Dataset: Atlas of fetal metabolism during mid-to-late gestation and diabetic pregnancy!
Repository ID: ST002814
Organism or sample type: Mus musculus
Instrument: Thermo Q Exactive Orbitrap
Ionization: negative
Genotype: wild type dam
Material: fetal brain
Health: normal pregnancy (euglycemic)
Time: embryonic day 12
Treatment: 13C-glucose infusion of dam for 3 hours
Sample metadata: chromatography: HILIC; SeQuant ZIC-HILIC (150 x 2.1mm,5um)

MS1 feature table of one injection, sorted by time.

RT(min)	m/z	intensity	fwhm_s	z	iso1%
17.98	589.9080	1.7e4	13	-	-
17.98	524.8267	1.6e4	17	-	-
17.98	406.8673	1.5e4	17	-	-
17.98	210.0788	1.4e4	30	-	-
17.98	611.9516	1.1e4	13	-	-
18.03	120.9705	1.9e5	477	-	-
18.03	344.8749	6.2e4	20	-	-
18.03	356.8830	5.8e4	20	-	-
18.03	366.8835	5.7e4	27	-	-
18.03	373.8830	5.7e4	20	-	-
18.03	364.8705	5.3e4	24	-	-
18.03	409.8645	5.3e4	24	-	-
18.03	336.8867	5.0e4	20	-	-
18.03	389.8680	4.8e4	17	-	-
18.03	397.8569	4.7e4	24	-	-
18.03	523.8163	4.5e4	17	-	-
18.03	417.8531	4.1e4	24	-	-
18.03	386.8785	4.1e4	13	-	-
18.03	548.8132	4.1e4	20	-	-
18.03	515.8280	3.9e4	24	-	-
18.03	424.8504	3.8e4	10	-	-
18.03	478.8547	3.8e4	20	-	-
18.03	384.8736	3.4e4	27	-	-
18.03	503.8210	3.4e4	24	-	-
18.03	442.8498	3.3e4	20	-	-
18.03	416.8614	2.5e4	14	-	-
18.03	346.8862	2.5e4	37	-	-
18.03	184.9505	2.2e4	47	-	-
18.03	432.8552	2.0e4	34	-	-
18.03	331.8917	1.6e4	17	-	-
18.03	562.7945	1.5e4	17	-	-
18.03	544.8255	1.5e4	14	-	-
18.09	182.9345	9.0e4	89	-	-
18.09	450.8392	5.6e4	20	-	-
18.09	505.8312	5.5e4	31	-	-
18.09	462.8466	5.1e4	17	-	-
18.09	558.8129	5.1e4	27	-	-
18.09	419.8642	5.0e4	24	-	-
18.09	348.8860	4.4e4	27	-	-
18.09	333.8966	4.4e4	31	-	-
18.09	495.8318	4.4e4	24	-	-
18.09	538.8172	4.3e4	24	-	-
18.09	399.8678	4.0e4	27	-	-
18.09	452.8498	4.0e4	27	-	-
18.09	568.8095	3.9e4	20	-	-
18.09	556.8023	3.6e4	17	-	-
18.09	101.9790	3.5e4	44	-	-
18.09	611.7959	3.1e4	24	-	-
18.09	184.9314	3.0e4	41	-	-
18.09	485.8352	2.9e4	31	-	-
18.09	313.9004	2.9e4	20	-	-
18.09	664.7771	2.7e4	21	-	-
18.09	472.8465	2.6e4	24	-	-
18.09	576.7990	2.5e4	27	-	-
18.09	148.0597	1.7e4	65	-	-
18.09	376.8629	1.5e4	17	-	-
18.15	654.7831	1.3e5	31	-	-
18.15	601.8010	7.5e4	31	-	-
18.15	368.3815	7.3e4	31	2	64
18.15	100.9797	5.9e4	34	-	-
18.15	686.2718	4.1e4	20	2	99
18.15	739.7549	3.9e4	20	-	-
18.15	507.8321	3.2e4	31	-	-
18.15	644.7807	2.9e4	24	-	-
18.15	661.7717	2.3e4	20	-	-
18.15	213.1843	1.5e4	27	-	-
18.20	546.8213	1.9e5	34	-	-
18.20	453.8474	9.7e4	31	-	-
18.20	526.8242	8.5e4	27	-	-
18.20	401.3672	8.1e4	31	-	-
18.20	696.7725	8.1e4	27	-	-
18.20	182.9550	6.9e4	123	-	-
18.20	866.7111	6.3e4	20	-	-
18.20	719.2585	5.4e4	24	2	70
18.20	813.7284	5.4e4	24	-	-
18.20	983.6660	4.7e4	20	-	-
18.20	590.8112	4.4e4	27	-	-
18.20	758.7462	3.4e4	24	-	-
18.20	655.2848	2.8e4	21	-	-
18.20	633.2903	2.7e4	24	-	-
18.20	228.9703	2.7e4	20	-	-
18.20	439.8604	2.6e4	17	-	-
18.20	674.7933	2.6e4	17	-	-
18.20	767.7420	2.5e4	13	-	-
18.20	825.2221	2.3e4	17	-	-
18.20	788.7316	2.3e4	17	-	-
18.20	683.7692	2.2e4	14	-	-
18.20	157.0599	1.9e4	542	-	-
18.20	142.9943	1.5e4	62	-	-
18.26	100.9723	2.0e5	27	-	-
18.26	632.7876	1.7e5	27	-	-
18.26	791.7345	1.2e5	20	-	-
18.26	122.9798	1.1e5	14	-	-
18.26	844.7166	1.0e5	24	-	-
18.26	348.3855	8.6e4	31	-	-
18.26	789.3985	8.0e4	20	-	-
18.26	188.9283	6.7e4	24	-	-
18.26	652.7862	5.1e4	31	-	-
18.26	749.7560	4.7e4	20	-	-
18.26	772.2398	4.5e4	13	2	63
